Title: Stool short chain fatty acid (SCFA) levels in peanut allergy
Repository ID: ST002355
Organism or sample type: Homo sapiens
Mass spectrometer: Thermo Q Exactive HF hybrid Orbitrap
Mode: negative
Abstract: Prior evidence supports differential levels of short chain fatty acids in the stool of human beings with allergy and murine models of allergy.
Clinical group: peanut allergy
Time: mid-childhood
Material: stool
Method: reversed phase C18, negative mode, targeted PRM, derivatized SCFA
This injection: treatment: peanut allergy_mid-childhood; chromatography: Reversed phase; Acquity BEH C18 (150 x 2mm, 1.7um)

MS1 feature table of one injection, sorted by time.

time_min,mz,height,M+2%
4.02,171.027,7.9e3,-
4.02,156.065,2.0e4,-
4.02,207.050,1.6e4,-
4.02,212.097,1.3e4,-
4.04,186.855,2.1e4,-
4.04,199.886,1.9e4,-
4.04,333.894,1.7e4,-
4.04,163.928,1.2e4,-
4.05,408.823,2.2e4,-
4.05,280.824,2.2e4,-
4.05,426.828,2.1e4,-
4.05,335.861,1.8e4,-
4.05,417.854,1.8e4,-
4.05,349.867,1.6e4,-
4.05,182.920,1.5e4,-
4.05,259.916,1.4e4,-
4.06,311.833,2.8e4,-
4.06,310.864,2.8e4,-
4.06,365.814,2.6e4,-
4.06,268.868,2.5e4,-
4.06,224.861,2.4e4,-
4.06,242.874,2.4e4,-
4.06,379.820,2.2e4,-
4.06,325.844,1.9e4,-
4.06,221.842,1.9e4,-
4.06,204.936,1.8e4,-
4.06,161.912,1.7e4,-
4.06,328.830,1.6e4,-
4.06,373.848,1.6e4,-
4.06,397.826,1.5e4,-
4.06,208.824,1.5e4,-
4.06,357.838,1.1e4,-
4.06,324.846,1.1e4,-
4.07,474.833,2.4e4,-
4.07,251.822,2.4e4,-
4.07,223.899,2.4e4,-
4.07,237.887,2.4e4,-
4.07,193.926,2.2e4,-
4.07,152.924,1.9e4,-
4.07,195.924,1.6e4,-
4.07,200.889,1.5e4,-
4.07,388.841,1.5e4,-
4.08,244.900,2.4e4,-
4.08,174.925,2.4e4,-
4.08,253.860,2.4e4,-
4.08,163.940,1.9e4,-
4.08,150.933,1.9e4,-
4.08,200.880,1.9e4,-
4.08,323.872,2.4e4,-
4.08,211.914,2.2e4,-
4.08,219.949,1.9e4,-
4.08,410.842,1.8e4,-
4.08,380.845,1.2e4,-
4.08,401.882,1.2e4,-
4.08,303.896,1.2e4,-
4.08,226.898,1.2e4,-
4.08,215.092,1.1e4,-
4.08,305.875,1.1e4,-
4.09,320.870,2.8e4,-
4.09,379.839,2.6e4,-
4.09,458.861,2.5e4,-
4.09,186.892,2.2e4,-
4.09,319.809,2.1e4,-
4.09,388.800,1.6e4,-
4.09,301.823,1.5e4,-
4.09,460.856,1.5e4,-
4.09,201.801,1.2e4,-
4.09,398.886,2.7e4,-
4.09,312.858,2.2e4,-
4.09,306.859,2.0e4,-
4.09,312.887,1.9e4,-
4.09,172.870,1.9e4,-
4.09,345.893,1.9e4,-
4.09,464.878,1.8e4,-
4.09,334.869,1.7e4,-
4.09,242.887,1.7e4,-
4.09,226.900,1.7e4,-
4.09,344.821,1.3e4,-
4.09,251.863,2.3e4,-
4.09,155.864,2.1e4,-
4.09,369.905,2.0e4,-
4.09,235.861,1.7e4,-
4.09,254.880,1.7e4,-
4.09,188.865,1.6e4,-
4.09,198.921,1.4e4,-
4.09,334.860,1.4e4,-
4.09,248.921,1.3e4,-
4.09,195.927,1.3e4,-
4.09,249.904,1.1e4,-
4.09,378.778,1.1e4,-
4.09,357.877,9.5e3,-
4.10,266.882,2.2e4,-
4.10,265.910,2.1e4,-
4.10,286.908,2.1e4,-
4.10,261.919,1.9e4,-
4.10,420.859,1.8e4,-
4.10,213.887,1.7e4,-
4.10,369.811,1.4e4,-
4.10,408.847,1.3e4,-
4.10,264.909,2.5e4,-
